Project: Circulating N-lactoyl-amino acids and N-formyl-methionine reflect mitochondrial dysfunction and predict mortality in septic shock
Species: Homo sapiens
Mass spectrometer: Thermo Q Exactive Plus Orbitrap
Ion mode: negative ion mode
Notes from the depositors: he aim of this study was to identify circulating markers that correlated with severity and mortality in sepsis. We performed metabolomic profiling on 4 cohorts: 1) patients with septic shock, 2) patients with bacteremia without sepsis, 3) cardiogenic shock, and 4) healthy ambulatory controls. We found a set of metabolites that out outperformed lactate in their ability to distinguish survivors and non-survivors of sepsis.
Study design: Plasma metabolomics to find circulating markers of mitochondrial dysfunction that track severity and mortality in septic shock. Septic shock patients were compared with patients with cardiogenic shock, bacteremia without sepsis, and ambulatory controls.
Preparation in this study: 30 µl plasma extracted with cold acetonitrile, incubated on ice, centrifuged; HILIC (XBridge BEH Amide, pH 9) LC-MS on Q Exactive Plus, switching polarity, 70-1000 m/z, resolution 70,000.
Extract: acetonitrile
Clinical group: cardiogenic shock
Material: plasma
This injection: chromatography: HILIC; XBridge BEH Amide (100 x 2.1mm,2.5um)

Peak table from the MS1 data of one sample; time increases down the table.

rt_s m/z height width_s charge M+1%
274 217.048 2.3e5 6 - -
274 230.047 2.1e5 6 - -
274 206.002 1.6e5 7 - -
274 239.093 1.4e5 6 - -
274 382.153 1.2e5 7 - -
274 250.076 1.2e5 8 - -
274 188.036 9.9e4 7 - -
274 303.088 9.8e4 4 - -
274 181.072 9.7e4 8 - -
274 394.081 6.1e4 11 - -
274 174.041 6.1e4 15 - -
274 211.098 5.8e4 14 - -
274 207.999 5.7e4 5 - -
274 296.099 5.4e4 8 - -
275 367.136 8.8e5 6 1 18
275 311.062 6.3e5 7 - -
275 82.030 5.7e5 9 - -
275 203.037 5.1e5 5 - -
275 285.094 5.0e5 5 - -
275 217.053 4.8e5 6 - -
275 365.120 4.2e5 6 - -
275 246.067 3.7e5 6 - -
275 350.126 3.3e5 6 - -
275 176.994 2.8e5 6 - -
275 88.004 2.4e5 7 - -
275 201.989 2.0e5 6 - -
275 120.997 1.9e5 6 - -
275 205.049 1.8e5 5 - -
275 310.065 1.6e5 6 - -
275 220.063 1.6e5 7 - -
275 216.056 1.4e5 6 - -
275 202.041 1.3e5 5 - -
275 201.038 1.3e5 6 - -
275 223.009 1.2e5 5 - -
275 178.991 1.1e5 7 - -
275 272.059 1.0e5 4 - -
275 173.026 9.8e4 6 - -
275 306.060 9.7e4 5 - -
275 199.059 9.1e4 14 - -
275 229.008 8.4e4 5 - -
275 203.986 8.2e4 5 - -
275 265.057 8.0e4 5 - -
275 194.046 7.1e4 10 - -
275 310.107 6.6e4 8 - -
276 374.113 5.2e5 6 - -
276 342.141 3.1e5 6 - -
276 102.020 2.7e5 9 - -
276 100.041 2.5e5 11 - -
276 279.035 2.3e5 6 - -
276 371.149 1.3e5 7 - -
276 208.966 1.0e5 6 - -
277 147.030 3.8e5 8 - -
277 147.066 3.3e5 6 - -
277 306.088 3.3e5 9 - -
277 302.661 3.1e5 7 2 50
277 259.013 2.6e5 6 - -
277 372.097 2.1e5 8 - -
277 211.001 1.8e5 6 - -
277 223.097 1.7e5 6 - -
277 382.098 1.6e5 5 - -
277 340.125 1.5e5 10 - -
277 179.108 1.5e5 4 - -
277 278.039 6.8e4 5 - -
278 331.071 9.3e5 7 - -
278 328.107 8.2e5 6 1 15
278 324.094 6.2e5 9 1 13
278 163.061 5.8e5 8 1 7
278 299.098 5.1e5 6 1 10
278 339.110 4.7e5 7 1 12
278 132.997 3.8e5 9 - -
278 181.010 1.4e5 18 - -
278 157.025 1.4e5 6 - -
278 223.055 1.3e5 10 - -
278 338.114 1.2e5 7 - -
278 113.036 1.1e5 21 - -
278 384.130 1.1e5 7 - -
278 351.104 9.9e4 5 - -
278 152.007 9.5e4 8 - -
278 113.061 7.6e4 14 - -
278 365.135 6.8e4 6 - -
278 132.030 6.3e4 12 - -
280 176.093 9.5e5 6 - -
280 326.125 6.1e5 9 1 18
280 334.126 4.4e5 5 - -
280 99.007 3.2e5 15 - -
280 180.059 2.7e5 8 - -
280 175.061 2.4e5 13 - -
280 283.030 2.3e5 6 - -
280 332.145 1.6e5 7 - -
280 197.082 1.5e5 6 - -
280 543.281 1.0e5 6 - -
280 173.082 9.6e4 8 - -
280 141.067 8.4e4 6 - -
280 217.119 7.9e4 6 - -
280 282.034 7.0e4 5 - -
280 178.064 6.6e4 7 - -
280 152.048 6.3e4 7 - -
280 206.082 5.5e4 9 - -
280 207.051 4.9e4 15 - -
281 113.024 6.4e5 12 - -
281 338.060 3.3e5 11 - -
281 198.114 2.8e5 6 - -
281 94.981 1.2e5 49 - -
281 100.986 6.3e4 8 - -
281 185.093 5.7e4 7 - -
282 204.014 4.0e5 7 - -
282 264.035 2.9e5 12 - -
282 209.057 1.6e5 6 - -
282 221.951 1.2e5 5 - -
282 266.014 9.0e4 9 - -
282 373.126 8.7e4 8 - -
282 225.088 7.5e4 12 - -
282 408.132 6.8e4 9 - -
282 211.072 6.5e4 8 - -
282 336.099 5.1e4 7 - -
282 215.043 4.8e4 6 - -
283 330.040 3.9e5 8 - -
283 332.080 1.9e5 14 - -
283 336.657 1.7e5 8 - -
283 369.110 1.6e5 11 - -
283 365.089 1.5e5 11 - -
283 396.120 9.8e4 7 - -
283 745.365 8.7e4 12 - -
283 271.057 5.8e4 6 - -
283 331.082 5.5e4 9 - -
283 469.056 5.1e4 7 - -
284 397.116 4.3e5 7 1 14
284 182.023 4.1e5 9 - -
284 226.058 2.3e5 8 - -
284 283.078 1.7e5 6 - -
284 201.113 1.2e5 9 - -
284 389.067 1.1e5 11 - -
284 445.012 9.9e4 8 - -
284 269.060 9.6e4 8 - -
284 189.077 6.1e4 6 - -
284 363.074 6.1e4 6 - -
284 287.041 5.7e4 12 - -
286 468.171 8.6e5 6 1 21
286 245.043 5.4e5 8 1 8
286 239.991 5.2e5 9 - -
286 592.074 3.0e5 7 1 22
286 199.098 3.0e5 8 - -
286 214.102 2.5e5 7 - -
286 277.074 2.4e5 24 - -
286 673.192 2.0e5 5 - -
286 98.949 2.0e5 13 - -
286 322.065 1.7e5 6 - -
286 241.988 1.6e5 11 - -
286 403.122 1.5e5 8 - -
286 157.123 1.4e5 55 - -
286 403.027 1.4e5 7 - -
286 311.666 1.1e5 5 - -
286 221.053 8.3e4 17 - -
286 209.067 8.1e4 9 - -
286 127.051 8.0e4 7 - -
286 106.044 7.9e4 5 - -
286 140.072 7.9e4 9 - -
286 107.050 7.1e4 6 - -
286 243.124 6.5e4 5 - -
286 267.010 6.4e4 8 - -
286 561.119 5.9e4 6 - -
287 222.135 8.8e5 11 1 9
287 356.099 8.3e5 7 1 16
287 216.036 6.2e5 14 1 16
287 385.088 4.6e5 7 1 14
287 365.071 3.8e5 7 - -
287 112.015 2.9e5 8 - -
287 343.187 2.4e5 5 - -
287 383.123 2.1e5 5 - -
287 238.025 1.5e5 6 - -
287 466.206 1.3e5 5 - -
287 181.064 1.2e5 6 - -
287 119.050 9.4e4 6 - -
287 208.062 9.4e4 6 - -
287 202.049 9.1e4 7 - -
287 590.109 9.1e4 6 - -
287 93.035 9.0e4 6 - -
287 305.039 8.5e4 6 - -
287 162.023 6.1e4 21 - -
287 608.049 5.3e4 5 - -
288 360.130 8.8e5 5 1 20
288 410.148 8.3e5 6 - -
288 217.083 7.8e5 6 - -
288 262.070 5.4e5 7 1 12
288 222.098 4.5e5 7 - -
288 122.000 3.4e5 9 - -
288 111.031 3.4e5 8 - -
288 612.227 3.2e5 5 - -
288 324.073 2.4e5 9 - -
288 163.040 2.3e5 8 - -
288 405.138 2.2e5 5 - -
288 409.151 2.2e5 6 - -
288 326.106 2.2e5 8 - -
288 736.131 2.0e5 5 - -
288 166.003 2.0e5 8 - -
288 140.023 1.6e5 8 - -
288 285.094 1.6e5 6 - -
288 339.092 1.1e5 6 - -
288 117.929 6.0e4 13 - -
288 215.044 5.6e4 7 - -
288 278.044 5.0e4 6 - -
288 179.048 4.9e4 13 - -
288 247.082 4.9e4 6 - -
289 531.109 8.2e5 5 1 22
289 573.036 2.8e5 6 - -
289 756.283 2.8e5 5 - -
289 571.040 2.3e5 7 - -
289 329.088 1.3e5 6 - -
289 244.094 1.1e5 7 - -
289 236.060 1.1e5 6 - -
289 541.265 1.0e5 7 - -
289 575.034 8.9e4 5 - -
289 88.988 8.2e4 12 - -
289 181.000 8.2e4 14 - -
289 379.069 7.4e4 15 - -
289 643.335 5.5e4 16 - -
290 506.151 9.9e5 6 1 25
290 675.166 9.5e5 5 1 31
290 82.954 8.3e5 13 - -
290 189.088 5.3e5 7 - -
290 513.141 3.7e5 6 - -
290 471.125 3.5e5 6 1 23
290 483.148 3.0e5 6 - -
290 549.194 2.9e5 5 - -
290 278.981 1.6e5 8 - -
290 152.996 1.5e5 6 - -
290 384.047 1.2e5 5 - -
290 217.002 8.7e4 6 - -
290 124.991 8.3e4 9 - -
290 547.178 8.0e4 6 - -
290 195.051 7.5e4 9 - -
290 557.180 7.3e4 5 - -
290 100.946 7.1e4 11 - -
290 276.077 7.0e4 22 - -
290 120.012 6.6e4 5 - -
290 536.162 6.3e4 5 - -
290 269.088 5.7e4 6 - -
290 124.040 5.7e4 24 - -
290 673.309 5.0e4 8 - -
291 473.085 1.0e6 5 1 16
291 150.055 9.3e5 7 - -
291 197.082 8.3e5 6 1 12
291 191.020 6.2e5 12 1 8
291 105.019 6.2e5 5 - -
291 121.030 5.1e5 61 1 11
291 426.014 4.7e5 5 1 27
291 348.070 4.5e5 6 1 13
291 200.969 4.0e5 7 - -
291 136.007 3.9e5 6 - -
291 84.951 2.8e5 14 - -
291 362.065 2.8e5 6 - -
291 389.084 2.8e5 7 - -
291 112.937 2.7e5 5 - -
291 134.028 2.6e5 7 - -
291 296.135 2.4e5 6 - -
291 504.136 2.0e5 5 - -
291 80.965 1.9e5 7 - -
291 198.992 1.8e5 9 - -
291 410.050 1.8e5 5 - -
291 200.986 1.4e5 7 - -
291 128.029 1.3e5 6 - -
291 107.038 1.1e5 4 - -
291 490.120 1.1e5 5 - -
291 364.062 9.6e4 8 - -
291 351.074 9.3e4 15 - -
291 377.137 9.1e4 11 - -
291 90.010 7.7e4 39 - -
291 424.106 7.5e4 5 - -
291 230.013 7.2e4 9 - -
291 111.929 7.0e4 5 - -
291 127.987 6.6e4 5 - -
291 138.020 5.8e4 27 - -
291 212.953 5.6e4 5 - -
291 145.062 5.6e4 15 - -
291 162.049 4.9e4 9 - -
293 83.025 9.7e5 14 - -
293 204.088 6.2e5 11 1 10
293 198.075 2.3e5 8 - -
293 329.029 2.1e5 11 - -
293 218.103 2.0e5 7 - -
293 291.109 1.6e5 7 - -
293 723.114 1.5e5 4 - -
293 154.948 1.1e5 11 - -
293 455.131 1.1e5 5 - -
293 118.918 1.0e5 15 - -
293 194.906 7.2e4 7 - -
293 210.038 6.6e4 8 - -
293 151.948 5.6e4 9 - -
293 316.045 5.5e4 8 - -
293 381.067 5.4e4 14 - -
294 357.083 3.1e5 7 - -
294 377.097 2.8e5 6 - -
294 124.053 2.5e5 5 - -
294 119.976 2.4e5 6 - -
294 117.069 2.1e5 6 - -
294 176.002 1.7e5 7 - -
294 156.053 1.5e5 22 - -
294 286.978 1.5e5 7 - -
294 576.117 9.3e4 5 - -
294 84.046 9.1e4 15 - -
295 134.895 8.8e5 7 - -
295 499.052 4.0e5 5 - -
295 136.892 3.5e5 7 - -
295 124.011 3.4e5 15 - -
295 521.033 3.4e5 6 - -
295 319.072 2.8e5 5 - -
295 227.961 2.6e5 6 - -
295 174.077 2.5e5 8 - -
295 88.041 2.3e5 8 - -
295 307.047 2.2e5 8 - -
295 223.098 1.8e5 7 - -
295 418.001 1.8e5 6 - -
295 543.015 1.7e5 5 - -
295 135.895 1.4e5 8 - -
295 361.093 1.3e5 6 - -
295 275.032 1.3e5 6 - -
295 194.057 1.2e5 5 - -
295 129.032 1.1e5 11 - -
295 396.019 6.7e4 5 - -
295 226.083 6.6e4 5 - -
295 106.981 5.8e4 8 - -
296 158.046 4.9e5 20 - -
296 336.658 3.8e5 6 2 35
296 281.068 3.5e5 8 - -
296 310.115 3.1e5 5 - -
296 337.095 2.5e5 8 - -
296 417.155 2.3e5 5 - -
296 179.108 1.4e5 8 - -
296 672.306 1.3e5 11 - -
296 629.354 9.8e4 5 - -
296 164.000 9.2e4 7 - -
296 334.095 7.5e4 5 - -
296 336.099 7.2e4 6 - -
296 328.125 6.8e4 5 - -
296 115.921 5.8e4 8 - -
296 364.093 5.4e4 8 - -
296 127.006 5.4e4 9 - -
297 356.115 7.2e5 6 - -
297 452.138 5.9e5 5 - -
297 359.127 4.3e5 5 - -
297 347.117 1.7e5 5 - -
297 433.146 1.4e5 10 - -
297 334.081 8.8e4 5 - -
297 433.208 6.9e4 5 - -
297 229.083 6.4e4 6 - -
298 293.069 8.6e5 5 - -
298 292.073 2.2e5 5 - -
298 363.132 1.8e5 5 - -
298 181.966 1.4e5 12 - -
298 168.989 1.2e5 6 - -
298 301.057 1.2e5 7 - -
298 529.204 1.2e5 6 - -
298 338.109 9.9e4 6 - -
298 316.059 9.0e4 5 - -
300 230.115 6.0e5 7 - -
300 158.119 3.9e5 7 - -
300 206.010 3.4e5 12 - -
300 247.094 2.5e5 7 - -
300 202.109 2.1e5 8 - -
300 213.114 1.8e5 6 - -
300 262.130 1.6e5 7 - -
301 131.035 1.0e6 3 - -
301 123.056 7.6e5 7 - -
301 128.072 7.5e5 6 - -
301 144.067 6.4e5 7 - -
301 151.051 5.4e5 8 - -
301 102.020 3.0e5 14 - -
301 287.161 2.9e5 6 - -
301 170.059 2.2e5 7 - -
301 298.160 1.9e5 9 - -
301 225.077 1.4e5 6 - -
302 130.051 9.5e5 17 - -
302 292.140 8.5e5 12 1 19
302 366.118 7.7e5 7 - -
302 160.062 7.4e5 7 - -
302 314.119 6.7e5 8 - -
302 172.098 6.1e5 8 - -
302 231.099 5.8e5 5 - -
302 142.051 5.1e5 7 - -
302 97.041 4.7e5 154 - -
302 352.161 4.3e5 5 - -
302 442.193 3.9e5 5 - -
302 241.108 3.5e5 7 - -
302 353.120 3.1e5 14 - -
302 245.043 3.0e5 6 - -
302 245.140 3.0e5 5 - -
302 291.103 2.7e5 6 - -
302 78.986 2.4e5 6 - -
302 125.005 2.2e5 16 - -
302 340.125 2.0e5 5 - -
302 362.112 1.8e5 5 - -
302 220.029 1.7e5 6 - -
302 263.024 1.5e5 6 - -
302 256.032 1.2e5 5 - -
303 181.018 9.0e5 9 - -
303 357.161 7.6e5 6 - -
303 369.121 6.8e5 10 1 24
303 310.091 6.3e5 7 - -
303 202.072 5.5e5 6 - -
303 125.007 5.4e5 7 - -
